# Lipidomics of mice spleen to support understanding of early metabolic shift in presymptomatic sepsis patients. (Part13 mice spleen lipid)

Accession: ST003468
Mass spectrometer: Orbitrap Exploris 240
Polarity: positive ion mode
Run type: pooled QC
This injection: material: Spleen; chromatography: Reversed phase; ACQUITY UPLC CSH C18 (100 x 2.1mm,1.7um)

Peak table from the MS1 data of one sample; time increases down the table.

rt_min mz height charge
14.45 1371.557 2.0e6 -
14.45 1409.409 1.9e6 -
14.45 1395.399 1.9e6 -
14.45 299.062 1.3e6 -
14.45 355.070 1.3e6 1
14.45 359.029 1.3e6 1
14.45 1371.662 1.0e6 2
14.45 1333.348 1.0e6 -
14.45 268.978 9.4e5 -
14.45 1126.392 9.2e5 -
14.45 1439.461 9.1e5 1
14.45 342.103 5.5e5 -
14.45 304.300 5.1e5 -
14.45 342.720 4.6e5 -
14.45 752.559 4.5e5 -
14.45 342.589 4.4e5 -
14.45 342.470 4.3e5 -
14.45 1469.454 4.1e5 1
14.45 438.379 4.1e5 -
14.45 343.089 3.6e5 -
14.45 1340.341 3.5e5 -
14.45 512.416 3.2e5 -
14.46 1369.166 4.3e6 1
14.46 1371.208 3.6e6 -
14.46 1389.308 3.1e6 1
14.46 1368.165 3.0e6 -
14.46 1387.288 1.9e6 -
14.46 1334.348 1.4e6 1
14.46 1373.160 1.4e6 -
14.46 1355.357 1.3e6 -
14.46 1373.203 1.2e6 -
14.46 1369.666 1.2e6 -
14.46 1368.103 1.2e6 2
14.46 1373.599 1.1e6 -
14.46 1127.392 1.1e6 1
14.46 285.010 8.8e5 -
14.46 1353.357 8.0e5 -
14.46 950.287 6.9e5 -
14.46 1112.342 6.9e5 1
14.46 951.287 6.8e5 1
14.46 1382.393 6.5e5 1
14.46 1369.727 6.3e5 -
14.46 342.603 5.9e5 2
14.46 342.353 5.9e5 -
14.46 1251.231 5.1e5 -
14.46 342.852 4.7e5 -
14.46 429.089 4.3e5 -
14.46 445.120 4.0e5 -
14.46 850.251 3.9e5 -
14.46 496.421 3.9e5 -
14.46 702.214 3.8e5 -
14.46 782.081 3.7e5 -
14.46 703.214 3.6e5 -
14.46 1310.398 3.5e5 -
14.46 701.525 3.5e5 -
14.46 666.687 3.4e5 -
14.47 203.086 9.9e5 -
14.47 1428.356 6.2e5 -
14.47 1417.397 5.5e5 1
14.47 804.489 4.4e5 -
14.47 639.660 4.2e5 -
14.47 572.437 3.4e5 -
14.47 342.339 3.2e5 -
14.48 760.463 5.3e5 -
14.48 758.222 3.4e5 -
14.49 1100.213 7.2e5 -
14.49 829.716 6.2e5 -
14.49 1422.274 5.2e5 -
14.49 1191.268 4.5e5 -
14.49 1477.344 4.4e5 1
14.50 1101.213 9.1e5 1
14.52 1429.346 3.6e5 1
14.53 1040.245 1.4e6 1
14.53 1300.365 4.6e5 1
14.53 1351.430 3.8e5 1
14.54 1235.363 9.6e5 1
14.54 1234.362 7.4e5 -
14.54 1262.389 5.8e5 -
14.54 1294.285 5.3e5 1
14.55 1264.390 7.9e5 -
14.56 1368.279 3.3e5 1
14.57 650.645 3.0e6 1
14.57 1357.316 1.9e6 1
14.57 672.627 1.5e6 1
14.57 962.322 1.4e6 1
14.57 656.583 8.6e5 1
14.57 1250.231 3.7e5 -
14.58 1322.323 4.2e6 1
14.58 844.277 7.6e5 1
14.58 723.734 5.1e5 -
14.58 738.660 4.2e5 -
14.58 1362.308 4.1e5 -
14.58 628.195 3.9e5 -
14.59 1230.409 2.8e6 1
14.59 682.598 1.2e6 1
14.59 203.086 9.1e5 -
14.59 1113.287 9.0e5 1
14.59 1215.384 9.0e5 -
14.59 299.062 8.9e5 -
14.59 359.029 7.5e5 -
14.59 624.629 7.2e5 -
14.59 355.070 7.0e5 -
14.59 285.010 6.0e5 -
14.59 687.554 5.0e5 -
14.59 1298.283 4.2e5 -
14.59 1329.318 4.0e5 -
14.59 468.390 3.8e5 -
14.59 685.436 3.5e5 -
14.59 227.451 3.5e5 -
14.59 429.089 3.3e5 -
14.59 1246.343 3.3e5 -
14.59 297.598 3.3e5 -
14.60 1217.404 3.8e6 1
14.60 1216.402 3.1e6 -
14.60 1356.317 1.9e6 -
14.60 1229.401 1.1e6 -
14.60 1111.290 7.0e5 1
14.60 268.978 6.1e5 -
14.60 1173.353 5.8e5 1
14.60 1248.341 4.2e5 1
14.60 1236.326 3.6e5 -
14.61 1354.334 9.2e5 1
14.61 708.614 7.9e5 1
14.61 832.278 6.8e5 -
14.61 834.277 6.5e5 -
14.61 833.279 5.9e5 -
14.61 713.569 3.3e5 -
14.62 1262.368 3.8e6 1
14.62 1261.377 2.1e6 -
14.62 1260.377 1.6e6 -
14.62 1130.332 7.4e5 1
14.63 1247.344 3.6e5 -
14.63 1234.325 3.2e5 1
14.65 1084.345 6.1e5 1
14.65 1381.419 4.3e5 1
14.66 618.619 9.7e5 1
14.66 1221.347 5.7e5 -
14.67 636.629 3.4e6 1
14.67 1056.277 2.1e6 1
14.67 658.611 2.1e6 1
14.67 709.718 1.0e6 1
14.67 674.586 3.5e5 -
14.67 1457.417 3.4e5 1
14.68 1470.430 4.2e6 -
14.68 1443.166 2.3e6 1
14.68 1443.641 1.9e6 1
14.68 1463.327 1.6e6 1
14.68 1442.166 1.6e6 -
14.68 1443.099 9.3e5 2
14.68 1408.366 9.1e5 1
14.68 1483.426 8.7e5 -
14.68 1469.427 6.9e5 -
14.68 1446.093 5.5e5 -
14.68 1427.379 4.8e5 -
14.68 1407.367 4.5e5 -
14.68 268.978 3.8e5 -
14.68 361.225 3.5e5 -
14.68 360.609 3.4e5 -
14.68 360.975 3.3e5 -
14.69 1484.439 4.0e6 1
14.69 1412.370 1.1e6 -
14.69 1428.375 8.2e5 1
14.69 1222.343 6.2e5 -
14.69 1220.344 4.2e5 -
14.69 361.108 3.6e5 2
14.69 360.859 3.5e5 -
14.70 1417.278 2.6e6 1
14.70 1416.278 1.8e6 -
14.70 846.695 1.1e6 1
14.70 848.515 3.5e5 -
14.71 288.922 6.5e5 -
14.72 872.710 5.2e5 1
14.74 1413.374 9.3e5 1
14.74 996.309 8.6e5 1
14.74 1200.409 7.5e5 1
14.74 999.306 5.3e5 -
14.74 1172.376 4.5e5 1
14.74 708.512 3.4e5 -
14.74 1187.385 3.3e5 -
14.75 967.264 1.7e6 1
14.75 966.263 1.6e6 -
14.75 1065.427 4.0e5 -
14.75 1064.426 3.7e5 -
14.77 846.293 7.7e5 1
14.77 1066.426 4.3e5 1
14.77 709.520 3.3e5 -
14.78 663.533 4.1e6 1
14.78 1272.129 3.6e6 1
14.78 607.566 1.4e6 1
14.78 684.651 1.2e6 1
14.78 1472.339 8.8e5 1
14.78 341.305 8.3e5 1
14.78 670.634 6.7e5 1
14.78 1374.381 5.7e5 1
14.78 715.546 5.1e5 1
14.78 1042.245 4.6e5 -
14.78 625.577 4.2e5 1
14.78 698.666 4.1e5 -
14.78 930.774 3.6e5 1
14.78 1424.447 3.3e5 1
